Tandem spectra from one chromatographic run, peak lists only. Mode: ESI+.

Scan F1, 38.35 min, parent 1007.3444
#1 315.0525	44
#2 463.0434	74
#3 479.0739	871
#4 497.0844	100
#5 643.0961	36
#6 731.1986	32
#7 895.2214	999

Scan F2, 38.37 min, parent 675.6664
#1 184.1374	36
#2 218.0433	42
#3 279.1477	90
#4 321.1968	51
#5 338.2445	999
#6 351.3551	66
#7 429.2451	56
#8 497.4348	32
#9 511.3724	105
#10 533.3821	65
#11 570.5519	44
#12 579.3367	53
#13 587.3774	55
#14 589.5064	53
#15 592.1350	38
#16 592.9789	99
#17 617.3657	102
#18 619.0450	188
#19 648.4516	53
#20 649.1212	32
#21 658.3322	273
#22 666.2075	74
#23 667.4254	53

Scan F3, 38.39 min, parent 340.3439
#1 95.0993	45
#2 141.0652	35
#3 142.0956	36
#4 150.0962	46
#5 164.1846	58
#6 186.1022	44
#7 210.2235	31
#8 221.1818	42
#9 227.2769	38
#10 242.2494	104
#11 269.3033	46
#12 321.7203	48
#13 322.3963	53
#14 323.3726	999
#15 324.9075	62

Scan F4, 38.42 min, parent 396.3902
#1 141.0679	57
#2 143.0835	64
#3 147.0185	81
#4 159.0781	189
#5 175.0130	83
#6 183.0175	35
#7 195.0541	55
#8 205.0382	87
#9 211.0486	38
#10 223.0485	999
#11 239.0431	54
#12 241.0589	342
#13 303.0140	32

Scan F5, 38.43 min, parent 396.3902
#1 223.0607	999
#2 241.0406	144
#3 360.3200	35
#4 379.4373	70

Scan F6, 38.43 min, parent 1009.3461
#1 317.0503	40
#2 465.0412	64
#3 479.0739	89
#4 480.0773	112
#5 481.0722	778
#6 499.0825	92
#7 645.0947	34
#8 733.1980	34
#9 896.2220	70
#10 897.2197	999

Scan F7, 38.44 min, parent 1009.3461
#1 896.2922	49
#2 897.2524	202
#3 952.3605	212
#4 953.3303	999

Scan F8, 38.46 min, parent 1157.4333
#1 481.0731	80
#2 683.2181	69
#3 684.2248	179
#4 685.2208	999
#5 1101.3688	289

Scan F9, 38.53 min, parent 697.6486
#1 237.1880	42
#2 239.0816	46
#3 268.9374	38
#4 360.4414	39
#5 399.2226	55
#6 482.2114	52
#7 514.3580	33
#8 517.9636	71
#9 518.6611	105
#10 523.1340	37
#11 535.1422	41
#12 536.3493	71
#13 539.2365	41
#14 567.2916	79
#15 574.6827	55
#16 577.7206	162
#17 599.6385	999
#18 606.5816	34
#19 612.2560	33
#20 622.3437	106
#21 637.4726	117
#22 638.5699	243
#23 641.2939	358
#24 642.7031	35
#25 651.6183	52
#26 655.4085	296
#27 679.4103	328
#28 680.5316	215

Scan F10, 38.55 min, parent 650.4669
#1 184.0760	316
#2 234.2799	377
#3 262.9811	233
#4 416.1113	473
#5 472.8422	728
#6 559.1884	304
#7 594.5132	999
#8 633.3666	834
#9 634.7455	535

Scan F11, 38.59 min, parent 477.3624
#1 123.0850	50
#2 199.0945	62
#3 221.1834	120
#4 233.1603	88
#5 240.1339	58
#6 273.0858	67
#7 305.2874	65
#8 321.0045	179
#9 346.4284	77
#10 351.3410	115
#11 360.4313	74
#12 367.0905	54
#13 381.2814	63
#14 384.9671	162
#15 392.2320	130
#16 392.9780	240
#17 415.1017	50
#18 417.3105	240
#19 418.4107	148
#20 421.1779	797
#21 423.3829	60
#22 434.3986	68
#23 435.3200	89
#24 436.3663	164
#25 448.4575	230
#26 449.3586	75
#27 459.4638	902
#28 460.5021	999

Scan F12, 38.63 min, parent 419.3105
#1 85.0815	101
#2 127.0237	637
#3 141.0792	37
#4 148.9279	30
#5 261.0847	53
#6 274.3190	106
#7 275.0794	999
#8 289.1756	38
#9 293.0955	333

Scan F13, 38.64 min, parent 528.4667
#1 93.9560	71
#2 166.1783	74
#3 295.2410	63
#4 301.9741	84
#5 310.1270	67
#6 311.2479	93
#7 313.1856	132
#8 329.3816	158
#9 383.2274	90
#10 387.2134	126
#11 400.3028	73
#12 414.2345	67
#13 433.3087	77
#14 443.0431	244
#15 444.0042	154
#16 449.3602	113
#17 456.1713	95
#18 465.0130	73
#19 465.9305	91
#20 468.0966	118
#21 470.4190	484
#22 475.4407	82
#23 486.9244	95
#24 501.1579	195
#25 510.4625	645
#26 511.4005	999
#27 512.4160	149
#28 519.4136	342

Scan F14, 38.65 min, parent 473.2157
#1 117.0084	117
#2 147.0185	119
#3 147.1146	41
#4 165.0288	103
#5 206.1474	25
#6 210.9887	38
#7 227.1962	26
#8 228.2206	21
#9 228.9986	80
#10 270.2376	28
#11 271.2412	100
#12 272.2436	75
#13 273.2481	40
#14 305.0898	32
#15 329.2351	27
#16 361.0918	153
#17 361.1856	315
#18 386.0822	25
#19 387.1383	27
#20 402.0561	22
#21 417.1527	591
#22 417.2141	344
#23 461.0831	21
#24 473.2143	999

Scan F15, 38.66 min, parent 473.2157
#1 271.2297	36
#2 272.3059	66
#3 413.4002	34
#4 417.1834	999
#5 454.4982	43

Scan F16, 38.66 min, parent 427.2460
#1 101.0585	19
#2 111.0426	37
#3 129.0530	24
#4 178.9983	36
#5 180.9776	22
#6 194.9932	96
#7 196.9723	27
#8 197.0087	66
#9 198.9878	16
#10 210.9878	110
#11 213.0035	51
#12 214.9826	27
#13 228.9981	137
#14 247.0602	59
#15 261.0757	20
#16 263.0548	116
#17 265.0704	152
#18 277.0705	27
#19 279.0497	76
#20 279.0860	121
#21 281.0653	93
#22 295.0807	54
#23 297.0602	56
#24 345.1418	13
#25 345.1642	15
#26 347.1478	55
#27 363.1423	21
#28 427.2454	999

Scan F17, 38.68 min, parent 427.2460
#1 110.9932	36
#2 128.9931	125
#3 141.0817	30
#4 164.9494	46
#5 178.9262	460
#6 195.0565	42
#7 247.0242	652
#8 248.1229	32
#9 261.0182	780
#10 263.0769	50
#11 269.1684	983
#12 277.0568	31
#13 287.2342	245
#14 329.0865	999
#15 330.2210	36
#16 343.2425	41
#17 345.1517	61
#18 409.2413	50
#19 410.3545	47
#20 411.2773	53

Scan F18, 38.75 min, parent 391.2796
#1 135.1328	51
#2 139.0611	137
#3 149.0365	720
#4 153.0940	54
#5 167.0786	341
#6 173.1063	37
#7 195.1815	194
#8 209.2452	161
#9 226.0363	67
#10 251.0608	100
#11 261.2022	517
#12 262.3063	76
#13 279.2280	999
#14 281.3469	39
#15 293.3238	223
#16 313.2236	45
#17 317.7351	107
#18 321.8869	36
#19 331.2592	125
#20 333.2023	164
#21 335.1094	159
#22 346.1555	127
#23 346.9960	31
#24 372.6715	181
#25 373.3640	567
#26 382.2137	163
#27 383.2176	34

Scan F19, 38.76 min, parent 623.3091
#1 216.1350	9
#2 223.0403	9
#3 241.0853	16
#4 271.1873	15
#5 272.1293	20
#6 273.1258	21
#7 322.1202	10
#8 323.0680	16
#9 335.2192	18
#10 336.1709	30
#11 337.1201	19
#12 378.0964	10
#13 379.0879	13
#14 433.2448	41
#15 434.1133	99
#16 435.1793	88
#17 454.1085	20
#18 455.2845	12
#19 509.2199	15
#20 510.2256	66
#21 511.2186	120
#22 566.2438	77
#23 567.3406	281
#24 623.3075	999

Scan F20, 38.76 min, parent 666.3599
#1 184.0707	43
#2 215.1399	34
#3 223.0482	35
#4 271.2018	70
#5 279.1104	104
#6 335.1724	100
#7 433.1482	48
#8 453.1162	88
#9 509.1773	403
#10 565.2389	135
#11 621.3008	999

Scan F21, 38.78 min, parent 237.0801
#1 116.9665	803
#2 134.9768	102
#3 195.0333	999
#4 237.0786	98

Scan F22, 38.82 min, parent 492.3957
#1 270.1930	999
#2 292.2972	37
#3 432.3526	38
#4 434.2723	34
#5 474.3959	156

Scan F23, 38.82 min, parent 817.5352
#1 99.9280	38
#2 120.9644	358
#3 163.1094	275
#4 184.0704	999
#5 185.0735	75
#6 194.9990	61
#7 219.1710	881
#8 248.7502	38
#9 283.0145	79
#10 288.1459	45
#11 337.2696	272
#12 339.2848	190
#13 359.2508	139
#14 361.2680	203
#15 371.0672	37
#16 381.2345	119
#17 383.2512	162
#18 457.2265	186
#19 459.2389	71
#20 464.9024	47
#21 479.2082	162
#22 481.2256	251
#23 492.3784	40
#24 543.0012	42
#25 679.4607	37
#26 758.5219	40
#27 777.3373	42
#28 812.0852	44

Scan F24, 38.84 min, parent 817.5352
#1 184.0309	55
#2 219.0880	96
#3 341.2953	37
#4 383.2769	32
#5 431.4324	52
#6 441.1627	49
#7 457.1952	361
#8 459.2603	280
#9 461.2469	31
#10 462.2175	38
#11 464.3633	114
#12 479.2678	420
#13 481.2103	570
#14 525.9296	45
#15 576.3167	675
#16 622.3287	46
#17 632.3805	999
#18 637.6804	38
#19 676.4454	47
#20 688.4767	243
#21 699.5884	33
#22 759.0082	104
#23 761.4115	135
#24 775.5138	36
#25 790.3552	36
#26 799.4730	163
#27 800.6956	74

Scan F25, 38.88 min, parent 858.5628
#1 184.0592	714
#2 496.3640	100
#3 574.1412	98
#4 575.5296	200
#5 598.5600	111
#6 602.2572	126
#7 627.3650	105
#8 659.7209	172
#9 672.6813	297
#10 673.6827	748
#11 675.5594	279
#12 707.2063	117
#13 714.3986	106
#14 738.4811	146
#15 756.5398	124
#16 760.7721	168
#17 771.5603	999
#18 773.4451	121
#19 784.7695	216
#20 798.4452	128
#21 799.6813	456
#22 800.6500	327
#23 802.4868	311
#24 823.8683	171
#25 826.6914	141
#26 831.3667	197
#27 840.7012	609
#28 841.5278	300

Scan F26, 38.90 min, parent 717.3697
#1 161.0936	46
#2 163.1095	122
#3 177.0885	66
#4 179.1038	60
#5 184.0706	545
#6 185.0744	37
#7 217.1551	215
#8 219.1711	999
#9 220.0923	33
#10 285.2387	41
#11 313.2691	50
#12 482.1850	49

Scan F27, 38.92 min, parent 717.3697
#1 179.0812	183
#2 184.0414	377
#3 185.0539	90
#4 202.9938	87
#5 217.1114	878
#6 219.1164	448
#7 263.1402	126
#8 383.1662	106
#9 405.2015	253
#10 433.2618	373
#11 476.1554	89
#12 481.3678	280
#13 482.3503	700
#14 484.2086	175
#15 503.3936	347
#16 522.4365	437
#17 576.5651	245
#18 597.4440	159
#19 609.3073	81
#20 644.0792	624
#21 654.4268	101
#22 657.4835	340
#23 658.5078	106
#24 661.3861	102
#25 673.2953	126
#26 681.1287	271
#27 699.5022	999
#28 700.5048	379

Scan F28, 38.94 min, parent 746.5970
#1 183.9831	999
#2 547.4078	50
#3 605.5979	232
#4 687.4857	60
#5 728.5691	81
#6 729.5181	93
#7 746.5870	109

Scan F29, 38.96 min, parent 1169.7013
#1 533.4263	298
#2 815.0599	410
#3 831.8157	237
#4 842.2151	902
#5 860.6332	414
#6 865.6810	132
#7 874.6416	575
#8 881.8833	309
#9 887.1735	477
#10 1052.7219	999
#11 1101.2522	490
#12 1108.7437	930
#13 1109.6720	914
#14 1125.5254	964
#15 1144.7433	640
#16 1149.3887	787
#17 1151.9973	336
#18 1156.3204	498
#19 1161.9346	750

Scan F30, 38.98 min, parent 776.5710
#1 184.0579	999
#2 435.3578	79
#3 502.5225	38
#4 523.3347	47
#5 547.4291	43
#6 550.4518	38
#7 570.7501	37
#8 571.3977	41
#9 591.7974	114
#10 593.7177	54
#11 621.5820	30
#12 676.6565	65
#13 705.6395	31
#14 713.6027	115
#15 716.6178	58
#16 717.5970	178
#17 733.7363	47
#18 734.7902	31
#19 748.3888	68
#20 758.6471	853
#21 759.5817	87

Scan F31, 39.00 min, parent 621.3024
#1 121.0997	12
#2 147.1147	36
#3 159.0781	41
#4 189.1612	12
#5 193.0385	29
#6 213.1606	41
#7 215.1397	110
#8 223.0485	143
#9 231.0750	12
#10 239.0423	12
#11 241.0589	14
#12 241.1904	14
#13 243.1709	33
#14 244.9932	17
#15 271.2017	210
#16 279.1105	212
#17 295.1051	17
#18 297.1214	18
#19 321.0240	12
#20 335.1724	112
#21 377.0862	40
#22 397.0541	23
#23 433.1479	260
#24 453.1163	175
#25 509.1774	370
#26 565.2393	48
#27 621.3010	999

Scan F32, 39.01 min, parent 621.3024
#1 215.1442	36
#2 241.2125	76
#3 271.1813	129
#4 279.1064	52
#5 335.1680	171
#6 433.1768	94
#7 453.1528	44
#8 509.2370	373
#9 565.2919	999

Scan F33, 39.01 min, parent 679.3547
#1 184.0723	260
#2 261.0807	33
#3 295.2162	38
#4 297.0562	82
#5 329.2274	45
#6 353.2319	45
#7 399.2016	37
#8 409.4659	32
#9 420.3396	56
#10 421.0500	40
#11 431.2663	32
#12 441.2809	40
#13 465.2823	52
#14 494.3965	83
#15 543.4891	35
#16 549.3903	68
#17 581.5825	112
#18 585.4430	68
#19 594.5666	41
#20 600.5982	50
#21 621.2010	60
#22 622.2045	62
#23 623.3583	82
#24 635.3641	40
#25 637.1442	63
#26 661.5391	999
#27 662.6190	344
#28 667.3112	71

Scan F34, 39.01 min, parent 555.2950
#1 387.1096	139
#2 443.1712	999
#3 499.2329	498

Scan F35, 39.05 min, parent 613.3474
#1 197.1080	99
#2 280.9618	71
#3 310.0406	103
#4 356.0547	200
#5 357.1144	407
#6 358.1155	446
#7 417.0867	60
#8 423.6637	85
#9 489.4485	999
#10 493.2326	73
#11 514.3235	81
#12 527.3701	66
#13 528.3346	72
#14 541.1738	94
#15 549.6470	79
#16 552.9459	279
#17 555.3749	84
#18 557.3430	119
#19 567.0293	113
#20 569.4070	198
#21 570.4913	152
#22 577.6202	90
#23 578.3906	98
#24 580.9299	92
#25 585.9554	114
#26 594.8263	179
#27 595.5272	161
#28 596.4214	171

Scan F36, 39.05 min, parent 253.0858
#1 95.0841	137
#2 98.0956	57
#3 98.9832	48
#4 104.0221	39
#5 108.9250	968
#6 109.0993	100
#7 116.9664	630
#8 121.0992	86
#9 123.1152	74
#10 126.9352	176
#11 132.9610	307
#12 138.9904	65
#13 150.9535	194
#14 168.9815	999
#15 187.9728	40
#16 188.0892	39
#17 193.0000	140
#18 195.0331	371
#19 196.1652	91
#20 197.1138	56
#21 207.1724	42
#22 211.0252	59
#23 211.1453	41
#24 228.2509	41
#25 229.9200	432
#26 235.1225	46
#27 235.2000	89
#28 239.9145	132

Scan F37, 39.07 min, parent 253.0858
#1 125.1325	30
#2 155.1806	33
#3 169.0731	87
#4 175.0484	230
#5 177.1288	72
#6 193.0509	552
#7 194.0040	60
#8 195.0777	999
#9 195.9339	54
#10 196.9676	42
#11 207.1167	164
#12 211.0104	828
#13 211.9053	40
#14 217.2170	125
#15 222.0875	32
#16 225.2594	46
#17 235.2280	781

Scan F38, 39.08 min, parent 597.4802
#1 91.0531	216
#2 93.0686	181
#3 95.0843	353
#4 97.0999	95
#5 105.0684	193
#6 107.0840	165
#7 109.0997	188
#8 117.0683	100
#9 119.0840	219
#10 121.0996	320
#11 123.1154	125
#12 131.0837	112
#13 133.0993	191
#14 135.1150	263
#15 137.1305	93
#16 145.0990	66
#17 147.1149	89
#18 149.1308	102
#19 157.0988	52
#20 163.1465	58
#21 203.1763	180
#22 219.2068	117
#23 237.2180	78
#24 269.2232	81
#25 287.2325	53
#26 311.2537	999
#27 365.2635	89
#28 597.4783	377

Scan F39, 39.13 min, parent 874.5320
#1 94.0683	53
#2 146.9801	66
#3 184.0706	999
#4 209.1515	61
#5 242.8465	53
#6 271.1237	62
#7 316.0392	56
#8 568.4517	63
#9 590.1478	61
#10 689.6295	147
#11 787.4200	205
#12 789.4482	106
#13 816.4710	141

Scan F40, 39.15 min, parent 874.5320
#1 489.4213	68
#2 528.9534	48
#3 549.2391	60
#4 590.2994	162
#5 592.2933	82
#6 604.4495	69
#7 624.8321	46
#8 656.3794	106
#9 672.6646	43
#10 689.7305	999
#11 690.5094	55
#12 691.5723	153
#13 703.5360	106
#14 713.6172	44
#15 764.5654	43
#16 773.6892	45
#17 785.7850	48
#18 787.5950	418
#19 788.7988	118
#20 789.6171	207
#21 794.3157	125
#22 814.5131	153
#23 815.5776	98
#24 816.6614	163
#25 831.1238	77
#26 845.1267	61
#27 856.6727	530
#28 857.7819	200

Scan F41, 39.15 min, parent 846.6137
#1 123.9839	37
#2 176.1206	39
#3 184.0703	999
#4 215.0896	39
#5 263.2721	38
#6 264.2640	77
#7 265.2702	55
#8 297.8834	43
#9 366.9110	38
#10 425.9709	52
#11 454.3643	42
#12 548.7238	36
#13 594.0042	36
#14 603.2395	39
#15 638.9361	42
#16 663.4871	231
#17 759.5232	76
#18 832.6310	32
#19 832.7087	34

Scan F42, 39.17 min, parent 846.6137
#1 184.0318	46
#2 307.8924	46
#3 484.3937	51
#4 486.2277	40
#5 490.3129	38
#6 569.5603	49
#7 639.6295	67
#8 647.6723	49
#9 650.2206	37
#10 661.7383	999
#11 663.6141	48
#12 681.1255	37
#13 702.5585	44
#14 731.6984	51
#15 748.7397	67
#16 756.7686	35
#17 759.5793	129
#18 761.3507	95
#19 772.6316	46
#20 787.4827	316
#21 790.6943	105
#22 803.6533	84
#23 804.5952	87
#24 811.3950	37
#25 817.0686	45
#26 819.5436	61
#27 828.4458	485
#28 829.3430	150

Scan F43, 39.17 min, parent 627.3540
#1 91.0530	126
#2 95.0846	63
#3 105.0686	55
#4 106.8699	37
#5 107.9582	38
#6 117.0683	999
#7 121.0989	40
#8 128.9519	39
#9 144.1169	31
#10 184.0688	33
#11 193.0985	62
#12 287.2333	53
#13 341.3028	78
#14 348.8672	53
#15 360.9647	46
#16 366.8760	74
#17 429.4007	40
#18 450.9711	286
#19 515.2217	43
#20 594.8491	40

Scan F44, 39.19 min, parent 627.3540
#1 187.1731	114
#2 199.2029	86
#3 207.1972	124
#4 245.2198	67
#5 259.2091	118
#6 269.3277	477
#7 309.2569	131
#8 319.2423	103
#9 323.1658	269
#10 325.2774	191
#11 327.1247	79
#12 341.4182	999
#13 343.3258	519
#14 365.2288	66
#15 429.3079	460
#16 496.5320	98
#17 505.3960	880
#18 530.5349	69
#19 534.0806	103
#20 545.2284	118
#21 563.3464	128
#22 565.7197	67
#23 567.4912	142
#24 571.2967	113
#25 581.3685	110
#26 585.2535	152
#27 591.4700	125
#28 609.4178	70

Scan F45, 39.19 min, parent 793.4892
#1 95.0844	123
#2 97.0996	48
#3 107.0840	39
#4 109.0998	84
#5 120.9645	762
#6 121.0997	65
#7 123.1153	34
#8 135.1152	58
#9 149.1304	39
#10 184.0706	199
#11 194.9999	156
#12 263.2329	40
#13 335.2533	513
#14 336.0629	85
#15 337.2691	999
#16 339.2844	622
#17 357.2340	74
#18 359.2502	112
#19 455.2098	61
#20 457.2269	128
#21 459.2408	78
#22 683.2222	42

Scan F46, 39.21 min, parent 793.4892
#1 336.0690	43
#2 337.1721	41
#3 357.1806	60
#4 359.2213	52
#5 455.2149	643
#6 457.1991	999
#7 457.8307	32
#8 459.2628	574
#9 673.6547	33
#10 775.5731	181
#11 784.3020	69

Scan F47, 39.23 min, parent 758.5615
#1 184.0935	999
#2 185.0815	32
#3 280.9957	195
#4 303.2778	36
#5 341.1088	46
#6 355.2073	47
#7 364.2236	192
#8 395.3410	300
#9 429.0778	124
#10 503.1795	242
#11 504.2168	50
#12 575.6187	70
#13 580.4689	31
#14 603.1508	40
#15 617.5125	209
#16 673.5337	441
#17 674.4802	60
#18 698.7111	60
#19 699.6227	207
#20 702.5378	34
#21 716.3694	36
#22 740.5291	479
#23 741.5864	73

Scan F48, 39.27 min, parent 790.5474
#1 184.0912	118
#2 186.1160	38
#3 547.5678	35
#4 591.4214	114
#5 605.6318	999
#6 649.5347	107
#7 673.8285	52
#8 730.4349	37
#9 731.4735	215
#10 749.6466	53
#11 772.6519	119
#12 773.6056	113
#13 781.6235	68

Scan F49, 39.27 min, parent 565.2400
#1 104.1058	214
#2 121.0996	44
#3 133.0843	48
#4 147.1145	40
#5 159.0783	198
#6 171.1357	312
#7 172.1392	48
#8 175.0134	56
#9 184.0698	47
#10 193.0382	84
#11 195.0340	68
#12 205.0393	62
#13 213.1606	98
#14 215.1400	518
#15 223.0486	986
#16 241.0594	119
#17 243.1704	103
#18 269.0443	44
#19 271.2019	668
#20 279.1107	878
#21 297.1218	130
#22 335.1728	270
#23 377.0869	215
#24 397.0540	156
#25 424.3813	102
#26 453.1160	668
#27 509.1779	999
#28 565.2397	491

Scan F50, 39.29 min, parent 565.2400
#1 271.1698	69
#2 279.1654	47
#3 335.1721	170
#4 371.0735	93
#5 453.1813	72
#6 509.1809	999
#7 546.4500	96
#8 547.4153	294
#9 548.5165	81

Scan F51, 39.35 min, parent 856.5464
#1 184.0198	435
#2 282.9952	933
#3 283.9658	188
#4 347.0707	64
#5 443.0631	66
#6 494.0975	60
#7 525.0030	61
#8 572.3075	85
#9 573.4873	67
#10 574.5269	279
#11 595.5028	139
#12 596.5394	601
#13 681.5345	64
#14 694.4611	92
#15 739.9735	113
#16 759.7114	60
#17 762.6914	62
#18 769.5397	999
#19 770.6139	181
#20 771.6206	101
#21 796.5472	191
#22 797.6163	110
#23 813.3868	63
#24 826.6650	65
#25 838.5815	211
#26 839.7391	117
#27 842.8506	123
#28 856.5378	635

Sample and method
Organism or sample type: Homo sapiens
Acquired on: LTQ Orbitrap Velos
Treatment: pandemic H1N1 influenza virus (Cal04)
Material: cultured lung cells, lipid extract
Extract: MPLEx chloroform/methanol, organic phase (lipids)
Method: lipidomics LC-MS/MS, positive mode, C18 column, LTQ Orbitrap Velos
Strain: Calu-3
Time: 24 h
Data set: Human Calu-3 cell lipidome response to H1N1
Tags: omics, lipidomics, H7N9
